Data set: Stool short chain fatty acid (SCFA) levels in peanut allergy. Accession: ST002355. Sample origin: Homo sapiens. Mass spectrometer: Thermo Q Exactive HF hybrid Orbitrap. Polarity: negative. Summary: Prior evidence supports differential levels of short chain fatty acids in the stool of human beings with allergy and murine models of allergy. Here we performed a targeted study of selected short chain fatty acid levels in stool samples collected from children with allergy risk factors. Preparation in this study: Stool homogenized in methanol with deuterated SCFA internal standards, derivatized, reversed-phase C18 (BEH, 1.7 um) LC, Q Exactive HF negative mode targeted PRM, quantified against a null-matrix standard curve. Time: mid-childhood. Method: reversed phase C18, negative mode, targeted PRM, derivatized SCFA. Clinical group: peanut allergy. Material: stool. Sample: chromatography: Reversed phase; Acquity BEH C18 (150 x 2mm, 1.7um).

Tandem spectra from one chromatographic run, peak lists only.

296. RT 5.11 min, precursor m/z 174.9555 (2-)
mz,intensity
118.9652,190
146.9603,999
174.9554,107

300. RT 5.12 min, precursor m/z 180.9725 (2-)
mz,intensity
68.9946,102
83.0243,35
86.9853,119
92.9189,46
92.9924,130
112.9845,999
136.9828,326
180.9726,65

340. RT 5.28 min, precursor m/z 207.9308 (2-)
mz,intensity
87.9242,902
88.9320,85
103.9190,999
104.9269,93
105.9347,80
106.9426,58
118.9426,58
123.9453,99
165.0656,77
179.9357,209

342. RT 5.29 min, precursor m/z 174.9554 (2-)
mz,intensity
118.9652,175
146.9602,999
174.9554,115

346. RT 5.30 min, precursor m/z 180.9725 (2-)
mz,intensity
68.9945,127
83.0236,38
86.9852,114
92.9186,42
92.9927,116
112.9845,999
136.9827,324
180.9723,86

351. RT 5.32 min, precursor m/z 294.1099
mz,intensity
106.0284,18
137.0352,133
152.0455,272
294.1099,999

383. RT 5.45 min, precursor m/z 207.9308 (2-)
mz,intensity
87.9242,888
88.9319,56
103.9192,999
104.9268,144
105.9345,89
106.9428,82
118.9426,57
123.9453,72
137.0344,43
179.9356,212

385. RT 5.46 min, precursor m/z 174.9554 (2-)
mz,intensity
118.9652,183
146.9602,999
174.9554,101

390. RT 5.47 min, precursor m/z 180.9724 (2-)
mz,intensity
68.9946,88
86.9850,128
92.9186,34
92.9927,111
112.9845,999
136.9826,430
138.0382,128
180.9726,64

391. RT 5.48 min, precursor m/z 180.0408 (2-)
mz,intensity
107.0367,42
112.9846,48
122.0237,112
137.0347,999
150.0189,77
178.0255,145
180.0409,472

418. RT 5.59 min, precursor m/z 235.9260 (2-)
mz,intensity
87.9241,636
88.9321,129
102.9478,334
103.9191,999
104.9270,71
106.9426,72
145.9301,72
146.9376,413
164.9307,162
190.9275,83

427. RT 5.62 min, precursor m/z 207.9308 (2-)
mz,intensity
87.9242,790
88.9318,49
103.9191,999
104.9270,88
105.9346,84
106.9428,56
118.9419,55
123.9454,49
165.0655,52
179.9353,168

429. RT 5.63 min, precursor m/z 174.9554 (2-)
mz,intensity
118.9652,215
146.9602,999
174.9553,118

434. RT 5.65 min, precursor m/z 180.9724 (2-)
mz,intensity
68.9944,102
86.9852,103
92.9185,32
92.9927,126
112.9845,999
136.9829,334
138.0378,83
180.9724,65

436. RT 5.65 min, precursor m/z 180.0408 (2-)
mz,intensity
107.0363,53
112.9841,85
122.0236,142
137.0347,999
150.0184,97
178.0246,142
180.0410,480

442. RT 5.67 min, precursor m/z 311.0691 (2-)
mz,intensity
68.9946,477
112.9845,999
167.0454,35
318.3681,30

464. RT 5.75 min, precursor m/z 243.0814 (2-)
mz,intensity
56.1838,109
57.6601,117
80.6718,120
82.2988,95
83.3441,103
83.4404,110
83.8420,106
104.5373,108
197.0753,999
203.4758,94

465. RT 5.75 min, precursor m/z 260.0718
mz,intensity
61.9872,999
184.1437,46
196.0681,246
212.8008,42

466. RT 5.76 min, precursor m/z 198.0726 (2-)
mz,intensity
122.0238,163
123.0273,460
137.0348,339
138.0384,788
151.0223,327
153.0517,324
154.0553,999
154.0678,417
155.0730,815
179.0289,293

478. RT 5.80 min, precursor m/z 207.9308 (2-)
mz,intensity
82.1479,39
87.9241,805
92.9623,45
103.9192,999
104.9271,112
105.9349,88
106.9429,41
118.9426,62
123.9452,131
179.9361,178

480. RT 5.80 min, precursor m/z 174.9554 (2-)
mz,intensity
118.9652,192
146.9603,999
174.9555,112

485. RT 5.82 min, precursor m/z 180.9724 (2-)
mz,intensity
68.9945,76
86.9853,85
92.9188,34
92.9926,102
112.9845,999
136.9825,317
180.9727,89

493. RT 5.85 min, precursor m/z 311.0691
mz,intensity
67.9412,33
68.9945,448
72.8805,35
112.9845,999

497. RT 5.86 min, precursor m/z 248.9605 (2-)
mz,intensity
58.9902,60
68.9946,107
112.9845,999
152.9766,74
154.9730,549

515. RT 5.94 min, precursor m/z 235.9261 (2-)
mz,intensity
87.9241,570
88.9321,141
102.9477,249
103.9191,999
105.9344,83
106.9422,99
145.9297,101
146.9378,359
164.9301,137
190.9275,90

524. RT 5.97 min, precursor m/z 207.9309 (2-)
mz,intensity
66.7444,53
86.5731,54
87.9241,895
103.9191,999
104.9272,142
105.9348,115
106.9425,81
123.9460,81
165.0652,63
179.9354,235

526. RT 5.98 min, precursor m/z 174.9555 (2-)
mz,intensity
118.9652,188
146.9603,999
174.9555,113

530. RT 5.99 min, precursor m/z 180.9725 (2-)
mz,intensity
65.3526,30
68.9946,94
86.9852,111
92.9186,32
92.9925,80
112.9845,999
136.9827,302
180.9723,79

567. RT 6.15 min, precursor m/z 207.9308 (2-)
mz,intensity
71.9017,51
87.9241,734
88.9319,55
103.9192,999
104.9270,116
105.9347,114
118.9430,55
123.9454,100
143.4825,48
179.9362,236

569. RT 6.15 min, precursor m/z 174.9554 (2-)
mz,intensity
118.9652,193
146.9602,999
174.9553,114

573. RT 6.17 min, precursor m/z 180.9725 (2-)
mz,intensity
68.9946,83
86.9851,85
92.9926,127
112.9845,999
136.9825,296
180.9724,88

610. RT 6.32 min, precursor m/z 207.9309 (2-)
mz,intensity
87.9241,796
88.9322,45
103.9190,999
104.9269,142
105.9346,95
114.3934,51
123.9453,110
170.9702,46
179.4860,46
179.9356,214

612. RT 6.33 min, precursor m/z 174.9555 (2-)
mz,intensity
118.9652,190
146.9603,999
174.9555,121

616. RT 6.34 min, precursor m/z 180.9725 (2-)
mz,intensity
68.9945,92
86.9850,110
92.9929,99
112.9846,999
136.9826,313
180.9723,59

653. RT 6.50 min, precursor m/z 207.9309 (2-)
mz,intensity
87.5139,52
87.9241,879
103.9191,999
104.9269,133
105.3969,50
105.9351,159
106.9426,64
118.9423,64
123.9458,132
179.9355,250

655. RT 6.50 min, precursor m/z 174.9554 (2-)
mz,intensity
118.9652,201
146.9602,999
174.9557,107

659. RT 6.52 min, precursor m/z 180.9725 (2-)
mz,intensity
68.9947,101
86.9851,115
92.9191,37
92.9928,120
112.9845,999
136.9827,304
180.9722,56

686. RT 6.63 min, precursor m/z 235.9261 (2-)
mz,intensity
87.9242,530
88.9321,93
90.9473,76
101.9397,68
102.9476,272
103.9191,999
106.9425,98
146.9377,409
164.9301,171
190.9283,106

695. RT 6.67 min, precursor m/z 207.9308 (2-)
mz,intensity
83.4373,54
87.9242,854
88.9318,94
103.9193,999
104.9270,136
105.9349,69
114.5497,55
123.9456,89
155.1423,60
179.9350,152

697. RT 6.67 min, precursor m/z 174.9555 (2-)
mz,intensity
118.9652,197
146.9603,999
174.9554,110

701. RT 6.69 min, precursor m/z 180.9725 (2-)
mz,intensity
68.9945,95
86.9851,89
92.9927,131
112.9845,999
136.9827,330
180.9724,66

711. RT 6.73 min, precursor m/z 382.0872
mz,intensity
68.9946,323
112.9845,999

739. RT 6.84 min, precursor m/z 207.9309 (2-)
mz,intensity
87.9242,961
103.9191,999
104.9270,110
105.9345,85
106.9421,54
118.9433,51
123.9451,87
171.2001,58
179.9349,209
217.6463,56

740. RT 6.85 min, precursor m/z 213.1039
mz,intensity
122.0238,19
137.0346,395
138.0406,31
153.0517,117
166.1021,17
169.0914,110
170.0977,247
194.0866,18
195.0931,18
213.1038,999

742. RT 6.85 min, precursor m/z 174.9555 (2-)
mz,intensity
118.9652,193
146.9603,999
174.9554,111

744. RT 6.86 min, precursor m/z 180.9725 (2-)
mz,intensity
65.3534,34
68.9946,68
86.9851,84
92.9927,126
112.9846,999
136.9825,343
180.9726,84

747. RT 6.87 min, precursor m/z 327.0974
mz,intensity
68.9945,478
112.9845,999

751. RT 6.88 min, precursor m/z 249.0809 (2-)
mz,intensity
68.9947,52
112.9845,534
137.0344,76
153.0513,32
154.9731,206
170.0972,75
213.1036,999

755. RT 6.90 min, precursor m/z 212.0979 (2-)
mz,intensity
122.0237,26
137.0347,390
138.0409,30
153.0520,113
168.0849,91
169.0913,271
170.0972,42
178.0251,26
194.0867,24
212.0975,999

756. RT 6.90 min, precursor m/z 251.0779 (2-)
mz,intensity
58.8705,38
70.0270,37
76.3574,34
76.8790,34
133.8542,37
137.0346,67
148.7173,42
161.4097,34
170.0970,68
213.1037,999

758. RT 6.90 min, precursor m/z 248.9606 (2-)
mz,intensity
112.9845,369
137.0348,70
153.0518,40
154.9727,143
170.0975,70
213.1039,999

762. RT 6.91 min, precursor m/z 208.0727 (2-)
mz,intensity
107.0364,18
122.0235,20
137.0346,467
152.0457,234
161.0714,21
165.0661,440
178.0251,18
190.0611,34
208.0724,999

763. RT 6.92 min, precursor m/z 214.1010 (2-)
mz,intensity
137.0347,592
138.0386,999
139.0447,72
153.0516,158
154.0556,332
169.0914,75
170.0956,534
171.1011,944
195.0901,56
196.0960,69

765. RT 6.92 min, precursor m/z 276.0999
mz,intensity
61.9872,999
212.0962,175

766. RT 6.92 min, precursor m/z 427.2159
mz,intensity
51.9211,125
213.1040,999
224.7679,140
327.2771,140

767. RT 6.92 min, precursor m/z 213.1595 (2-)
mz,intensity
107.0365,44
122.0239,47
137.0347,999
138.0407,69
153.0520,357
166.1026,44
169.0914,313
170.0976,798
194.0870,43
195.0930,64

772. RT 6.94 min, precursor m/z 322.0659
mz,intensity
66.9623,40
68.9946,443
112.9846,999
224.2822,41
279.1200,36
283.9451,43

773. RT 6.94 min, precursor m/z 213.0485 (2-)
mz,intensity
107.0364,34
122.0238,46
137.0347,999
138.0410,78
150.0189,32
153.0518,318
166.1029,47
169.0914,302
170.0977,677
195.0930,47

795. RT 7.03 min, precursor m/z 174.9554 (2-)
mz,intensity
118.9652,182
146.9603,999
174.9555,91

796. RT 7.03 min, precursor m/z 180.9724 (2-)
mz,intensity
68.9945,99
86.9852,85
92.9923,106
112.9845,999
136.9828,341
180.9724,76

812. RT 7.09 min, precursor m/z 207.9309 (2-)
mz,intensity
87.9242,791
88.9322,72
103.9192,999
104.9267,105
105.9349,77
123.9451,143
137.0347,554
152.0457,265
165.0662,480
179.9365,216

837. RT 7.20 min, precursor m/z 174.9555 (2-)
mz,intensity
118.9653,181
146.9603,999
174.9555,109

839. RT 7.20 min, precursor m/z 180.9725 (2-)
mz,intensity
68.9946,90
86.9854,123
92.9926,101
112.9846,999
136.9828,286
180.9718,81

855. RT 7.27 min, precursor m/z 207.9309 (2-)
mz,intensity
87.9243,836
103.9192,999
104.9268,78
105.9352,81
118.9428,81
123.9454,76
137.0343,181
152.0459,99
165.0660,134
179.9352,146

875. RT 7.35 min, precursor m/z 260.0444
mz,intensity
62.9629,90
76.9786,77
78.9579,445
93.9811,54
109.0049,999
245.0213,31
260.0444,276

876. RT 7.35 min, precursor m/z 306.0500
mz,intensity
62.0636,75
78.1032,80
78.9581,284
109.0049,999
245.2302,85
260.0445,692

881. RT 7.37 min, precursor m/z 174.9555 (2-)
mz,intensity
118.9652,218
146.9603,999
174.9553,122

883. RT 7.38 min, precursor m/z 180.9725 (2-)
mz,intensity
68.9945,79
86.9853,96
92.9927,111
112.9845,999
136.9828,335
180.9725,66

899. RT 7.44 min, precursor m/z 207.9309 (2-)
mz,intensity
54.5722,39
67.2529,43
87.9242,728
103.9191,999
104.9269,113
105.9345,75
118.9425,59
123.9456,103
179.9355,191

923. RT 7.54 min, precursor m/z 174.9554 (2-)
mz,intensity
118.9652,208
146.9603,999
174.9552,111

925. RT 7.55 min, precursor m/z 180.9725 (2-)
mz,intensity
68.9946,88
86.9851,108
92.9927,104
112.9845,999
136.9828,312
180.9729,68

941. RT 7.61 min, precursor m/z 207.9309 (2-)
mz,intensity
79.2256,55
87.9242,799
103.9191,999
104.9271,107
105.9349,55
123.9452,114
137.0346,86
167.8883,50
179.1290,56
179.9353,230

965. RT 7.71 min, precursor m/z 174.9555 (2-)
mz,intensity
118.9652,183
146.9603,999
174.9557,112

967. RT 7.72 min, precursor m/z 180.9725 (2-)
mz,intensity
68.9945,111
86.9850,81
92.9925,125
112.9846,999
136.9830,310
180.9721,87

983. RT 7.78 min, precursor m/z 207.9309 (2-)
mz,intensity
84.9297,50
87.9242,848
103.9192,999
104.9270,90
105.9346,67
123.9457,91
137.0343,66
163.9848,51
165.0656,71
179.9352,191

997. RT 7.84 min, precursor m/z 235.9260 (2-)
mz,intensity
87.9241,565
88.9317,117
102.9477,276
103.9191,999
105.9346,77
106.9423,78
145.9295,71
146.9377,410
164.9304,140
190.9278,88

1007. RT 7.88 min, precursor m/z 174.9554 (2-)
mz,intensity
118.9652,176
146.9603,999
174.9556,108

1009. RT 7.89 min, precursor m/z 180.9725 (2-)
mz,intensity
68.9944,113
86.9854,100
92.9928,138
112.9846,999
136.9828,364
180.9724,94

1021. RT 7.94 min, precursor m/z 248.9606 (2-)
mz,intensity
58.9901,45
68.9946,137
112.9845,999
152.9767,70
154.9729,519

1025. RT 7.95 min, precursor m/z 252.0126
mz,intensity
68.9946,560
112.9845,999
138.0193,91
146.0742,99
147.1753,111
245.8566,95

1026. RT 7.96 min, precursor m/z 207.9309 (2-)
mz,intensity
87.9242,736
88.9319,67
103.9190,999
104.9272,81
105.9345,111
110.1847,48
118.9420,81
123.9451,98
137.0346,67
179.9354,201

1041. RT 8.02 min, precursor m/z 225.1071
mz,intensity
107.0364,28
137.0346,622
152.0452,65
182.1007,158
207.0964,23
225.1069,999

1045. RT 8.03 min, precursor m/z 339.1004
mz,intensity
68.9946,488
112.9845,999

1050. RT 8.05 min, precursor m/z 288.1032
mz,intensity
61.9872,999
77.3954,33
83.4399,34
90.4451,32
100.8418,33
156.7278,30
201.6744,35
224.0987,38

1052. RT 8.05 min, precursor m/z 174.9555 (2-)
mz,intensity
118.9652,190
146.9603,999
174.9554,122

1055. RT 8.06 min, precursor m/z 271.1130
mz,intensity
79.9500,107
133.8630,122
133.8741,111
137.0346,219
224.2687,110
225.1072,999

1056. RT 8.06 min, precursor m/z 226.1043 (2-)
mz,intensity
107.0364,36
108.0400,42
137.0347,826
138.0385,999
152.0451,76
153.0488,128
154.0668,36
182.1013,63
183.1044,432
208.1001,72

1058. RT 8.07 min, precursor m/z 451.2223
mz,intensity
104.0957,42
137.0348,165
225.1074,999
313.2523,43
328.0798,43

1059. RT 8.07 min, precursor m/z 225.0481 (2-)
mz,intensity
107.0364,35
137.0347,999
152.0453,99
182.1008,279
207.0961,33

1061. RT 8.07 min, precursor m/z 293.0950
mz,intensity
137.0348,154
182.0999,53
225.1071,999

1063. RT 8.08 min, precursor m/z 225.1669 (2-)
mz,intensity
107.0364,53
137.0347,999
152.0454,99
182.1009,240

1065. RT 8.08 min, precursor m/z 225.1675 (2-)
mz,intensity
107.0365,36
137.0347,999
152.0453,90
182.1008,236
207.0958,41

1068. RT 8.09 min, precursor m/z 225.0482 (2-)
mz,intensity
107.0365,37
137.0347,999
152.0452,100
182.1009,262
207.0964,32

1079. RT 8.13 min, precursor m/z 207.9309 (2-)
mz,intensity
87.9241,860
88.9317,71
98.4167,68
103.9191,999
104.9270,93
105.9346,106
123.9457,90
137.0344,69
165.0661,76
179.9351,200

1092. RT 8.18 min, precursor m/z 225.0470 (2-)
mz,intensity
106.0286,33
107.0365,45
122.0240,58
137.0347,999
150.0192,43
152.0454,525
152.0571,75
178.0248,40
182.1008,469
207.0968,53

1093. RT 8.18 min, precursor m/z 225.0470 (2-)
mz,intensity
106.0286,43
107.0366,47
122.0238,61
137.0347,999
150.0187,36
152.0454,545
152.0572,82
178.0240,50
182.1008,486
207.0966,55

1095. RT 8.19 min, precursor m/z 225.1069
mz,intensity
106.0285,16
107.0364,16
122.0236,22
137.0346,434
150.0187,16
152.0454,219
178.0253,15
182.1010,171
207.0954,26
225.1069,999

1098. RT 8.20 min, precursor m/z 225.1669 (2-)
mz,intensity
106.0286,34
107.0364,58
122.0236,55
137.0347,999
152.0454,455
178.0248,36
182.1009,389
207.0962,56

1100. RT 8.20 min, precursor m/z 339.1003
mz,intensity
68.9946,397
112.9845,999

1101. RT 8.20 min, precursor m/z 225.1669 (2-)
mz,intensity
106.0288,32
107.0364,55
122.0236,45
137.0346,999
152.0454,491
152.0571,62
178.0254,36
182.1008,391
207.0966,54
